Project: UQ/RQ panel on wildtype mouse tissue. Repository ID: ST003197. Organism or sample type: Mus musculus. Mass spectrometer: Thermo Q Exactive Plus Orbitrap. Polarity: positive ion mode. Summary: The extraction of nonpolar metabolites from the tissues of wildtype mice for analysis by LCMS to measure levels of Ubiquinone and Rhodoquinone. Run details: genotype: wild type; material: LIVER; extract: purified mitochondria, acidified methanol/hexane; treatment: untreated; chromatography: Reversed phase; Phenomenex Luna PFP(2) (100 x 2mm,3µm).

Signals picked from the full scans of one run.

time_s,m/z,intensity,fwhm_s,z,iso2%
282,681.286,6.7e4,4,-,-
282,765.383,6.4e4,3,-,-
282,752.948,5.9e4,2,-,-
283,819.591,1.2e5,6,1,-
283,835.673,1.0e5,3,-,-
283,734.647,7.0e4,6,1,-
283,810.356,6.8e4,4,-,-
283,795.684,6.6e4,2,-,-
283,845.630,6.4e4,7,1,-
283,896.718,6.0e4,2,-,-
284,731.490,5.5e5,6,1,-
284,814.636,1.6e5,4,-,-
284,861.618,9.1e4,7,-,-
285,833.594,1.6e5,12,-,-
285,632.579,1.4e5,4,-,-
285,936.764,8.5e4,6,-,-
285,634.457,7.0e4,4,-,-
285,828.681,6.8e4,4,-,-
285,844.644,6.5e4,8,-,-
285,788.624,6.3e4,5,-,-
285,600.560,6.1e4,4,-,-
285,782.654,7.9e4,4,1,-
285,867.706,7.0e4,6,-,-
286,761.587,1.7e5,5,-,-
286,756.641,1.3e5,4,1,-
286,690.631,1.2e5,4,1,-
286,658.606,7.3e4,3,-,-
287,617.509,3.3e5,4,1,13
287,921.738,1.4e5,5,1,-
287,738.504,1.3e5,6,-,-
287,638.571,1.2e5,3,-,-
287,615.579,1.1e5,10,-,-
287,934.737,9.5e4,11,-,-
287,633.482,7.9e4,4,-,-
287,728.572,7.7e4,3,1,58
287,921.249,6.2e4,2,-,-
287,623.991,6.2e4,3,2,-
287,870.722,5.8e4,25,1,-
288,602.588,5.7e6,3,1,-
288,620.598,5.2e6,4,1,10
288,646.613,3.9e6,3,1,12
288,628.603,3.7e6,2,1,11
288,642.581,1.4e6,3,1,-
288,668.595,1.2e6,3,1,-
288,666.640,2.4e5,4,1,-
288,605.601,9.2e4,4,-,-
288,748.686,7.9e4,5,1,-
288,897.731,9.7e4,38,-,-
288,684.574,9.4e4,3,-,-
288,828.656,9.1e4,4,1,-
288,678.480,7.9e4,311,-,-
288,677.464,5.9e4,6,-,-
290,747.581,7.7e4,8,-,-
290,713.491,7.6e4,5,-,-
290,714.495,7.0e4,4,-,-
290,627.487,6.7e4,2,-,-
290,614.575,6.5e4,4,-,-
290,672.628,6.3e4,6,1,-
291,640.626,7.9e4,7,-,-
291,764.642,1.3e5,3,1,-
291,769.589,1.2e5,4,1,-
291,704.641,9.8e4,6,1,34
291,790.657,8.3e4,3,1,-
291,795.608,8.2e4,5,-,-
291,842.677,6.2e4,11,-,-
292,624.610,6.2e4,6,-,-
293,738.515,6.9e4,12,-,-
295,998.290,2.1e5,4,1,-
296,634.615,7.9e5,6,1,16
296,616.603,5.6e5,6,1,11
296,660.615,1.4e5,4,1,20
296,656.600,1.3e5,6,1,14
297,610.626,6.9e5,14,-,-
297,608.599,6.6e5,4,1,-
297,626.458,2.4e5,3,1,-
297,639.664,6.3e4,15,-,-
298,750.407,2.0e5,3,1,50
298,604.524,1.3e5,10,-,-
298,647.458,7.5e4,4,1,-
299,912.730,6.2e4,34,-,-
300,610.185,4.4e5,4,1,47
300,611.630,2.8e5,15,-,-
300,795.626,7.0e4,2,-,-
301,616.591,2.1e5,3,-,-
301,652.637,9.4e4,15,1,-
301,642.603,5.9e4,6,-,-
301,766.656,1.5e5,4,1,-
301,771.611,1.4e5,6,1,-
301,797.635,1.1e5,7,-,-
301,740.644,7.7e4,7,1,-
302,741.524,1.4e5,5,-,-
302,792.674,1.0e5,4,-,-
302,752.531,7.1e4,4,-,-
302,674.631,6.6e4,6,1,-
302,648.629,6.3e6,5,1,11
302,630.619,4.5e6,5,1,12
302,670.611,1.3e6,6,1,11
302,686.582,1.3e5,5,1,-
302,742.521,1.3e5,5,1,36
302,740.523,9.6e4,5,-,-
302,751.547,7.7e4,6,-,-
303,612.614,2.3e5,10,-,-
304,603.523,4.2e5,15,-,-
304,685.421,1.5e5,6,-,-
304,883.687,9.1e4,13,1,-
304,917.704,9.1e4,20,-,-
304,920.712,7.6e4,23,-,-
304,885.700,6.1e4,6,-,-
304,632.504,2.6e5,4,1,-
304,638.660,1.4e5,15,-,-
304,796.646,1.0e5,4,-,-
304,935.713,8.8e4,13,1,-
304,943.729,6.1e4,18,-,-
305,725.535,7.4e4,6,-,-
305,915.701,6.7e4,14,-,-
305,622.614,6.6e6,4,1,11
305,604.604,5.4e6,5,1,11
305,660.575,1.1e5,4,1,-
305,715.507,9.7e4,7,-,-
305,716.511,8.6e4,6,1,39
305,714.511,7.3e4,7,-,-
305,907.667,6.4e4,19,1,-
306,644.595,1.5e6,5,1,11
307,945.701,6.6e4,4,1,-
307,793.686,1.3e6,3,1,20
307,941.727,9.2e4,11,1,-
307,940.741,9.1e4,7,-,-
307,913.726,7.0e4,17,-,-
308,867.695,8.8e4,17,1,-
309,744.592,2.8e5,4,1,17
309,727.565,1.8e5,4,1,23
309,966.754,1.6e5,5,1,31
309,749.547,1.3e5,4,1,-
309,971.709,9.2e4,4,1,34
309,766.531,6.6e4,18,1,-
309,928.736,6.4e4,5,1,58
309,980.278,7.8e4,28,-,-
311,992.769,2.0e5,4,1,31
312,738.512,6.9e4,14,-,-
312,891.686,6.9e4,39,-,-
313,913.748,6.0e4,9,-,-
314,922.714,6.2e4,4,-,-
315,916.738,1.4e5,7,-,-
315,658.611,2.0e5,6,1,14
315,942.754,2.0e5,11,1,-
315,625.634,1.1e5,7,1,-
315,947.708,7.2e4,12,1,-
315,912.744,7.1e4,18,-,-
316,636.630,1.5e6,6,1,-
316,618.619,1.1e6,6,1,12
316,917.721,1.3e5,12,1,-
316,685.431,1.3e5,24,-,-
316,911.719,1.1e5,41,-,-
316,963.675,7.3e4,5,-,-
317,638.652,2.8e5,14,1,-
319,981.280,7.2e4,29,1,-
320,615.580,8.9e5,12,1,-
320,684.204,3.3e5,4,1,52
321,793.613,2.2e5,4,-,-
321,631.548,1.0e5,14,-,-
321,869.716,9.3e4,22,-,-
322,794.617,2.1e5,4,1,-
322,890.795,7.4e4,11,-,-
323,635.650,7.2e4,8,-,-
323,891.674,5.9e4,9,-,-
324,628.376,2.2e5,5,1,10
326,968.772,2.1e5,9,1,-
326,608.637,1.5e5,4,1,-
326,994.788,1.2e5,4,1,44
326,989.697,1.1e5,6,1,41
326,744.540,6.4e4,8,1,-
326,650.645,3.3e6,7,1,12
326,632.635,2.3e6,7,1,12
326,672.627,4.5e5,6,1,13
326,973.729,1.4e5,6,1,-
326,614.626,1.1e5,16,-,-
326,866.719,7.7e4,14,-,-
326,743.539,6.9e4,7,-,-
328,699.597,1.7e5,5,1,15
328,721.582,1.2e5,6,1,-
329,913.660,1.4e5,6,1,-
329,918.755,5.3e5,6,1,33
329,892.737,2.9e5,7,-,-
329,923.712,2.8e5,7,1,28
329,939.678,2.6e5,6,1,-
329,893.728,2.4e5,9,-,-
329,897.699,1.5e5,4,1,27
329,867.709,1.0e5,16,-,-
331,944.770,2.6e5,7,1,-
331,949.724,1.3e5,7,1,34
331,965.695,1.3e5,6,1,38
331,868.715,6.5e4,12,-,-
334,812.656,3.2e5,5,1,22
334,795.630,2.7e5,5,1,19
334,817.609,1.6e5,5,1,22
334,833.583,1.5e5,5,1,35
336,975.740,1.2e5,6,1,25
337,970.787,1.9e5,5,1,34
337,991.715,8.7e4,4,1,-
337,842.722,7.5e4,11,1,29
338,923.762,6.0e4,2,-,-
339,664.658,1.3e5,7,1,-
339,646.654,8.0e4,8,1,-
339,898.761,7.1e4,14,-,-
339,906.761,6.0e4,6,-,-
341,868.739,1.9e5,14,1,34
342,873.692,7.7e4,16,-,-
345,889.653,7.8e4,15,1,-
346,894.755,5.5e5,11,1,-
346,738.505,7.6e4,61,-,-
347,899.710,3.1e5,9,1,-
347,915.683,3.1e5,9,1,-
349,946.786,3.4e5,7,1,-
349,967.713,2.4e5,6,1,38
349,951.741,2.4e5,6,1,30
350,636.667,8.4e4,6,1,-
350,920.771,1.2e6,7,1,27
350,925.726,8.8e5,6,1,24
350,941.699,8.1e5,6,1,32
351,983.680,7.7e4,8,1,59
352,949.809,6.5e4,10,1,-
354,913.721,6.1e4,20,-,-
355,844.741,2.1e5,8,-,-
355,865.664,1.4e5,7,1,-
355,849.694,1.2e5,7,1,-
355,818.724,6.6e4,6,1,-
356,890.795,6.1e4,10,-,-
357,845.746,1.2e5,8,1,15
357,685.432,8.0e4,7,-,-
358,870.755,4.3e5,9,1,26
358,891.678,2.2e5,10,1,-
358,875.709,2.5e5,9,1,22
360,758.223,2.0e5,7,1,57
365,685.419,8.0e4,11,-,-
372,896.770,3.8e5,21,1,-
372,917.700,2.9e5,12,1,-
372,901.726,2.5e5,13,1,-
373,666.608,6.0e4,18,-,-
374,948.803,2.9e5,8,1,-
374,969.730,2.7e5,7,1,33
374,640.589,2.3e5,30,1,-
375,953.757,2.5e5,7,1,32
376,922.787,1.1e6,7,1,25
376,871.574,1.3e5,6,1,-
376,985.698,7.2e4,9,1,59
377,927.742,1.0e6,7,1,25
377,943.716,1.0e6,6,1,30
379,685.400,7.4e4,12,-,-
380,610.574,1.2e5,13,-,-
380,630.620,6.3e4,51,1,-
381,893.700,6.2e5,10,-,-
381,903.741,3.2e5,9,1,-
382,867.685,3.5e5,8,1,30
382,879.748,1.4e5,8,1,-
382,900.803,1.1e5,13,-,-
382,825.699,9.4e4,7,1,-
382,905.759,6.9e4,10,-,-
383,877.726,8.3e5,7,1,-
383,872.771,6.6e5,9,1,29
383,851.711,4.9e5,7,1,19
383,846.756,4.0e5,7,1,22
384,894.703,3.7e5,10,1,-
384,820.739,8.4e4,7,1,-
384,935.694,7.5e4,15,1,-
384,841.669,9.5e4,8,1,26
389,668.620,3.0e5,41,1,-
389,612.611,1.0e5,87,1,-
389,610.585,1.1e5,22,-,-
392,952.837,7.1e4,10,1,-
393,924.804,4.7e5,7,1,28
393,929.758,3.8e5,9,1,22
393,945.731,4.0e5,8,1,28
394,648.631,6.5e4,25,1,-
397,898.788,2.8e5,9,1,-
397,950.823,1.3e5,14,1,-
397,955.773,1.1e5,14,1,29
397,919.715,3.1e5,23,1,-
398,879.628,7.6e4,14,-,-
399,971.746,1.2e5,14,1,30
399,881.683,8.7e4,4,1,69
399,860.773,7.6e4,6,1,32
399,865.728,7.2e4,6,1,-
399,891.691,6.6e4,12,-,-
399,907.693,6.3e4,6,1,-
401,682.635,5.8e4,29,-,-
403,638.607,2.1e5,40,1,-
403,685.431,6.5e4,7,-,-
403,696.651,2.3e5,38,-,-
405,697.655,1.1e5,37,-,-
409,921.731,3.2e5,10,1,-
409,634.454,6.8e4,275,-,-
409,905.759,4.6e5,8,1,-
410,900.804,2.7e5,8,1,-
410,907.777,9.2e4,7,1,-
411,601.528,5.8e4,6,-,-
412,874.787,8.7e5,8,1,24
413,879.748,1.3e6,9,1,20
413,895.716,9.8e5,10,1,27
413,869.701,3.8e5,10,-,-
413,848.772,3.2e5,9,1,20
414,853.727,4.8e5,10,1,19
414,937.705,7.9e4,21,1,57
415,870.704,2.2e5,10,1,16
416,832.242,1.1e5,9,1,73
417,827.716,6.3e4,8,1,-
419,931.778,1.2e5,12,1,-
419,926.830,6.7e4,15,-,-
419,957.792,5.9e4,10,1,28
420,666.640,1.6e5,37,1,-
430,893.721,1.2e5,6,1,-
430,883.705,1.0e5,9,1,49
430,909.706,9.8e4,14,1,-
430,685.434,7.4e4,19,1,-
431,867.739,1.0e5,6,1,-
431,862.786,7.6e4,7,1,24
443,933.802,6.9e4,4,1,-
444,907.778,4.6e5,8,1,-
444,923.749,2.9e5,11,1,30
444,902.821,2.2e5,9,1,-
444,909.801,9.5e4,4,-,-
446,904.837,9.3e4,12,1,16
446,897.732,8.2e5,10,1,27
446,876.803,6.3e5,9,1,21
447,881.759,1.2e6,10,1,19
449,939.716,6.3e4,25,1,74
453,871.718,1.8e5,11,1,24
454,850.789,1.1e5,11,1,-
454,855.745,2.5e5,9,1,17
464,685.434,6.7e4,29,-,-
465,911.703,6.4e4,84,-,-
468,696.651,5.8e4,85,-,-
471,911.710,7.1e4,19,1,-
480,909.687,6.7e4,30,-,-
487,935.830,5.8e4,4,-,-
488,909.817,6.4e4,1,-,-
488,685.431,6.0e4,11,-,-
488,951.783,8.0e4,10,1,33
488,935.823,7.7e4,8,-,-
494,925.766,1.8e5,10,1,-
494,909.805,1.8e5,10,1,-
494,904.840,9.8e4,12,1,-
495,685.427,6.0e4,3,-,-
500,899.751,7.5e4,12,-,-
503,883.793,6.6e4,7,-,-
507,911.706,6.3e4,60,-,-
562,909.692,7.7e4,73,-,-
569,893.705,1.4e5,33,-,-
569,867.691,6.3e4,61,1,-
571,685.436,7.7e4,85,-,-
582,615.576,1.0e5,87,-,-
582,760.481,1.6e5,1,1,-
582,814.539,8.0e4,5,1,-
582,780.564,6.0e4,1,1,-
582,610.621,5.8e4,2,1,-
583,738.508,2.4e6,6,1,-
583,762.507,3.2e5,5,1,-
583,795.423,2.8e5,3,1,-
583,789.518,1.6e5,6,-,-
583,833.421,1.3e5,3,-,-
583,831.400,1.1e5,3,-,-
583,750.511,8.3e4,5,-,-
583,783.581,6.7e4,2,-,-
583,832.414,5.8e4,2,-,-
583,769.556,2.1e5,8,-,-
583,794.431,1.1e5,2,-,-
583,771.573,1.1e5,3,-,-
583,777.529,8.2e4,5,-,-
583,745.560,8.8e4,1,-,-
583,944.348,9.1e4,1,-,-
583,632.774,6.2e4,2,1,-
584,780.589,6.5e4,1,-,-
584,970.371,3.2e5,2,1,24
584,779.975,1.0e5,4,-,-
584,808.426,7.7e4,1,2,-
584,960.340,1.6e5,3,1,56
584,969.370,1.1e5,3,-,-
584,935.434,7.0e4,4,1,-
584,821.943,3.1e5,3,1,12
584,921.364,1.0e5,4,-,-
584,967.364,7.9e4,4,1,-
584,895.896,6.8e4,1,2,-
585,980.372,1.2e5,3,1,42
585,957.342,7.9e4,4,-,-
585,979.353,7.5e4,1,-,-
585,977.330,6.5e4,1,-,-
585,780.466,6.4e4,2,-,-
585,809.427,6.2e4,3,-,-
585,987.361,5.9e4,2,-,-
585,950.299,1.2e5,2,-,-
585,952.328,9.7e4,1,-,-
585,949.297,8.5e4,2,-,-
585,941.355,7.7e4,3,1,88
585,953.304,6.7e4,1,-,-
585,853.941,6.3e4,3,-,-
585,871.424,5.9e4,2,-,-
585,884.434,1.8e5,3,1,49
585,834.446,1.0e5,4,2,-
585,958.342,7.7e4,4,-,-
585,849.948,7.7e4,3,1,69
585,959.340,7.6e4,3,-,-
